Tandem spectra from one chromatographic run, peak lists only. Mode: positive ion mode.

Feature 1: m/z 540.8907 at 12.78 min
Minor [<5%]	266.0441
Intermediate [5-25%]	129.9867 135.0033 158.9652 165.0894 181.0882 194.0853 200.1343 216.9200 226.9501 233.1158 253.0979 265.9500 265.9779 266.9668 268.9377 393.2844 409.1169 471.2153 471.7554 504.8388
Dominant [>25%]	200.9518

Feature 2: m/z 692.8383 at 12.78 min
Intermediate [5-25%]	129.9890 149.0446 193.0802 197.9723 333.1294 352.8991 355.0399 363.2542 404.9252 429.2727 430.9056 489.1468 689.1616
Dominant [>25%]	158.9649 200.9503 216.9216 218.9213 226.9510 243.9488 268.9416 285.9275 294.9373

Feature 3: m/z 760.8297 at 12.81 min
Intermediate [5-25%]	134.9979 181.0799 216.9265 217.9263 227.9515 265.9659 302.0487 353.0735 364.9360 399.2620 404.9105 404.9420 423.8876 447.9012 493.2482 617.1168 698.6692 699.8533
Dominant [>25%]	200.9503 226.9520 284.9070 352.8947

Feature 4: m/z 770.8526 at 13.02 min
Minor [<5%]	703.8304
Intermediate [5-25%]	125.0007 158.9653 184.0705 185.0804 200.9518 216.9320 227.9573 294.9402 363.9275 364.0403 431.9275 432.8846 433.0917 498.9096 545.8809 555.2716 568.8835 634.8842
Dominant [>25%]	226.9529 362.9267 430.9141

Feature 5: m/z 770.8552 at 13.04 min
Intermediate [5-25%]	106.9514 158.9665 184.0755 185.0800 200.9557 217.0914 227.9541 262.1389 294.9417 352.9116 363.9447 364.9329 431.9163 432.9115 436.8708 498.9044 621.8915 708.8479 770.8482
Dominant [>25%]	226.9526 362.9265 430.9138

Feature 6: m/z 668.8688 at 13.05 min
Intermediate [5-25%]	90.9789 158.9641 200.9561 259.9396 284.2827 294.9419 327.9070 328.8915 336.9340 341.0309 371.1696 394.8849 396.0583 399.2013 402.3847 491.3089 502.8918 539.2961 665.4850
Dominant [>25%]	192.9238 226.9527 362.9294

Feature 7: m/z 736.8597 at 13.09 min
Intermediate [5-25%]	227.9532 228.9541 284.9029 294.9353 328.9143 378.9073 379.9191 394.8747 422.9270 464.8733 498.8946 598.8520 702.8488 702.8920 710.0065
Dominant [>25%]	158.9597 226.9527 362.9228 404.9172 430.9153 566.8927 634.8837

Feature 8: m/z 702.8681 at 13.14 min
Minor [<5%]	90.9741 227.9563 228.9546 253.1473 280.8864 295.9490 296.9471 363.9368 401.1751 499.9163 566.8883
Intermediate [5-25%]	158.9661 294.9418 430.9146
Dominant [>25%]	226.9527 362.9273

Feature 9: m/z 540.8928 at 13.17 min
Intermediate [5-25%]	106.9468 156.1442 158.9636 159.9622 172.0947 174.9424 175.9539 202.9628 226.9513 242.9388 244.9115 265.9764 266.8924 270.9916 306.8833 310.9338 336.9312 402.8221 454.1832 470.8748 475.2162
Dominant [>25%]	200.9531

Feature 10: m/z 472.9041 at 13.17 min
Intermediate [5-25%]	123.0392 128.9520 132.9970 158.9630 174.9546 181.0858 200.0586 201.9527 226.9526 227.9581 240.8825 246.9495 249.1561 264.8610 267.0745 282.9140 308.8353 322.2541 339.1539 384.8727 418.2980
Dominant [>25%]	200.9514

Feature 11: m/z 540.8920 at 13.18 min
Minor [<5%]	194.9322 242.9364 332.8575 348.8800 483.2891
Intermediate [5-25%]	158.9657 201.2200 201.9554 202.9571 272.9477 282.9039 306.9007 329.1607 336.9266 356.9066 372.8414 378.9300 446.9131 539.2797 539.3120
Dominant [>25%]	200.9528 226.9500

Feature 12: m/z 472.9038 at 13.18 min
Intermediate [5-25%]	116.1429 130.0913 132.9625 165.0845 174.9478 211.0890 230.0663 242.9378 264.8642 283.1081 288.9206 359.2112 371.0644 378.9001 413.2619 420.8743 437.3389 441.2306 450.1586 471.3455
Dominant [>25%]	158.9613 200.9510

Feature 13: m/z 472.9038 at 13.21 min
Intermediate [5-25%]	123.0501 129.9845 209.0754 220.9336 221.0845 224.9391 242.9190 251.0789 253.0973 325.1792 330.8777 334.8864 347.8768 364.1767 451.8530 470.2785
Dominant [>25%]	200.9507 203.1044 213.0363 226.9437 227.0663 292.8952

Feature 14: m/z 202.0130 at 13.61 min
Intermediate [5-25%]	96.9377 97.9485 97.9682 101.9499 113.9675 114.9576 115.9611 115.9777 119.9592 120.9596 126.9730 138.9570 142.9573 147.9218 159.9746 160.9653 168.9640 171.8675
Dominant [>25%]	122.9476 140.9581 151.9450 158.9700

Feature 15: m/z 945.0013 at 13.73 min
Dominant [>25%]	135.0497 221.0549 289.0997 359.0337 636.5145 692.9955 698.7494 708.3619 768.5747 769.9491 780.6216 780.9720 801.9222 829.6146 866.7884 882.5445 926.6738 927.7101

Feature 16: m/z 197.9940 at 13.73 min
Intermediate [5-25%]	101.9838 117.9329 120.9551 122.9133 132.9028 134.9387 135.9694 138.9555 152.9008 157.0481 157.9612 162.9384 168.9609 175.9723 176.9398
Dominant [>25%]	122.9491 140.9606 156.9646 158.9697 174.9752 176.9803 194.9886

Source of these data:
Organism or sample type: Acropora yongei
Instrument: maXis
This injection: method: C18 UPLC, positive ESI, maXis Q-TOF; extract: 70% methanol; material: coral tissue extract
Project: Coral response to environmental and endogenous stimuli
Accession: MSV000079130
